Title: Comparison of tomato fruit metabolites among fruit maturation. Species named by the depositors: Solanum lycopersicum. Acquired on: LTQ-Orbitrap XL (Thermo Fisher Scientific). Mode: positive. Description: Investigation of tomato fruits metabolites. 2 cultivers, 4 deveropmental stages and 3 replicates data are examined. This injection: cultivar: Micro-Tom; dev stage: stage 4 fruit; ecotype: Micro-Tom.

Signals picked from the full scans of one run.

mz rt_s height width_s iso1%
596.328 1711 1.8e5 15 27
214.180 1713 1.6e5 32 -
195.088 1715 2.4e5 25 -
235.176 1728 5.5e4 25 -
303.086 1732 4.0e4 13 -
195.088 1740 2.4e5 23 -
982.485 1753 2.9e5 11 46
246.152 1753 2.5e5 19 12
199.201 1759 3.9e4 25 -
195.088 1774 2.6e5 109 -
1026.548 1776 4.8e4 11 48
226.180 1778 2.8e5 15 15
235.175 1792 4.1e4 37 -
235.175 1801 4.3e4 29 -
776.954 1807 6.8e4 17 -
765.950 1807 6.3e4 16 -
834.977 1807 5.5e4 17 -
1275.245 1807 4.0e4 8 -
777.154 1807 3.9e4 17 -
956.685 1809 2.0e5 16 62
956.435 1809 1.9e5 14 91
765.550 1809 1.4e5 12 -
765.750 1809 1.1e5 16 -
956.184 1809 8.7e4 12 -
970.941 1809 8.1e4 14 76
834.577 1809 6.9e4 10 -
834.777 1809 5.6e4 16 -
776.754 1809 4.7e4 17 -
785.760 1809 4.5e4 10 -
981.948 1809 4.1e4 12 -
970.439 1809 4.0e4 17 -
970.690 1811 9.9e4 14 66
834.176 1811 9.5e4 16 16
765.349 1811 8.8e4 16 -
235.184 1811 8.2e4 37 -
1042.719 1811 7.4e4 14 69
235.175 1811 6.9e4 35 -
766.151 1811 5.1e4 14 -
833.976 1811 4.8e4 14 -
928.414 1811 4.0e4 17 67
378.044 1811 4.0e4 92 -
834.376 1813 9.9e4 16 -
1042.468 1813 7.8e4 14 94
765.149 1813 5.0e4 23 -
199.194 1815 4.2e4 41 -
127.039 1821 3.0e5 276 -
1010.453 1827 4.0e4 15 89
857.324 1830 5.8e4 14 42
808.965 1830 4.3e4 12 -
841.329 1830 4.1e4 10 50
808.765 1832 5.9e4 17 -
1010.704 1832 5.6e4 15 -
235.185 1844 8.6e4 8 -
235.175 1860 4.2e4 57 -
235.176 1862 5.8e4 40 -
173.154 1866 5.1e4 30 -
378.043 1870 4.1e4 47 -
266.233 1874 7.1e4 30 18
235.186 1880 4.9e4 45 -
201.008 1894 1.8e5 1915 -
327.516 1894 5.4e4 16 -
885.575 1896 7.1e4 14 -
885.775 1896 5.8e4 14 -
545.944 1896 4.1e4 53 -
121.443 1897 3.7e5 8 -
1106.466 1897 9.2e4 12 -
874.591 1897 6.7e4 6 -
1089.232 1897 5.4e4 7 -
874.991 1897 5.2e4 6 -
577.994 1897 5.2e4 12 -
874.791 1897 4.5e4 15 -
1093.532 1897 4.5e4 12 -
1106.215 1897 4.5e4 14 142
327.513 1897 4.4e4 20 -
189.743 1897 4.2e4 14 -
121.527 1899 3.3e5 12 -
121.555 1899 1.8e5 12 -
121.416 1899 1.4e5 12 -
1456.646 1899 1.1e5 14 239
885.374 1899 6.4e4 14 -
1103.977 1899 5.5e4 12 -
875.192 1899 5.1e4 11 -
882.181 1899 4.7e4 14 -
189.737 1899 4.6e4 23 -
121.582 1900 8.0e4 12 -
882.381 1900 5.3e4 17 48
879.384 1900 4.6e4 11 -
1102.473 1900 4.6e4 14 168
882.581 1900 4.2e4 12 60
1458.982 1902 5.2e4 14 -
819.415 1903 8.0e4 126 -
1106.968 1903 7.7e4 12 -
327.507 1905 6.5e4 22 -
1099.228 1905 4.8e4 15 -
956.685 1905 4.5e4 20 -
811.418 1913 2.0e5 3008 -
1106.991 1916 2.5e5 13 -
818.914 1917 1.5e5 1854 -
818.412 1922 1.8e5 1380 -
289.237 1922 5.0e4 18 -
271.227 1926 3.9e4 19 -
811.919 1927 7.1e4 329 -
1140.544 1929 4.7e4 11 56
235.176 1936 6.7e4 19 -
155.003 1942 3.9e4 1163 -
195.088 1958 2.6e5 120 -
235.184 1960 7.0e4 76 -
273.254 1976 5.5e4 34 19
235.175 1986 4.5e4 44 -
211.169 1986 4.5e4 34 -
195.088 1991 2.7e5 15 -
195.088 2005 2.8e5 12 -
182.985 2005 1.4e5 2765 -
625.254 2013 6.5e4 16 37
195.088 2019 2.6e5 81 -
235.184 2025 9.0e4 18 -
295.274 2054 6.2e4 18 -
235.176 2072 4.9e4 28 -
235.175 2093 4.5e4 23 -
235.185 2095 7.2e4 20 -
235.176 2095 6.5e4 11 -
253.081 2095 4.0e4 14 -
158.003 2104 1.8e5 2226 -
235.176 2115 4.0e4 10 -
235.176 2123 5.9e4 37 -
235.187 2133 4.2e4 16 -
195.088 2167 2.3e5 96 -
235.176 2167 5.6e4 45 -
404.207 2176 1.8e5 16 21
432.238 2176 1.2e5 20 27
762.211 2176 4.6e4 18 45
387.180 2178 1.9e5 18 22
536.267 2194 7.5e4 26 36
235.176 2216 4.2e4 46 -
195.088 2230 2.3e5 194 -
235.176 2248 4.1e4 18 -
214.253 2250 6.1e4 32 13
605.249 2278 6.5e4 1540 -
235.177 2278 5.1e4 26 -
235.175 2309 4.1e4 50 -
235.184 2313 8.0e4 20 -
235.176 2327 4.6e4 26 -
323.306 2333 5.4e4 18 28
316.285 2345 1.9e5 18 17
235.184 2349 7.1e4 71 -
235.177 2375 6.4e4 42 -
299.306 2385 6.9e4 18 24
113.964 2389 5.3e4 2437 -
235.175 2397 5.1e4 30 -
654.333 2417 2.8e5 16 39
443.233 2417 8.8e4 16 29
247.118 2417 4.8e4 18 -
235.185 2444 6.1e4 35 -
235.176 2444 5.3e4 45 -
256.227 2450 4.1e4 38 -
199.180 2454 5.7e4 42 -
1118.723 2458 2.2e5 2373 68
611.287 2458 1.6e5 3361 -
125.986 2458 8.2e4 1741 -
415.211 2463 2.2e5 19 28
432.238 2463 1.9e5 19 25
460.269 2463 1.4e5 19 30
790.242 2465 5.1e4 19 55
235.176 2477 5.4e4 34 -
443.233 2510 1.4e5 24 34
235.176 2520 4.4e4 43 -
235.184 2526 1.1e5 16 -
378.043 2526 4.3e4 61 -
376.047 2526 4.1e4 14 -
199.180 2552 4.8e4 154 -
141.959 2554 1.1e5 2728 -
235.175 2573 4.5e4 77 -
235.176 2589 6.0e4 32 -
415.211 2593 6.0e4 31 27
235.184 2605 8.7e4 16 -
235.176 2609 5.3e4 39 -
435.274 2636 1.5e5 17 29
478.293 2636 6.6e4 16 25
235.184 2640 7.4e4 37 -
325.321 2640 4.4e4 19 -
520.340 2654 1.4e5 14 20
235.176 2666 5.1e4 43 -
200.201 2668 4.1e4 20 -
478.293 2685 5.7e4 16 22
327.337 2695 5.0e4 18 21
520.340 2701 1.3e5 16 30
235.176 2711 6.9e4 38 -
235.185 2713 6.7e4 20 -
235.176 2723 5.7e4 22 -
280.263 2763 4.6e4 26 19
237.187 2769 5.1e4 2503 -
454.293 2783 1.1e5 16 25
235.175 2783 5.2e4 72 -
235.176 2785 4.1e4 16 -
496.340 2803 2.2e5 16 26
433.258 2813 1.2e5 36 31
235.174 2823 5.4e4 14 -
1120.729 2831 5.4e4 1806 -
226.217 2835 1.2e5 18 17
235.176 2841 4.5e4 30 -
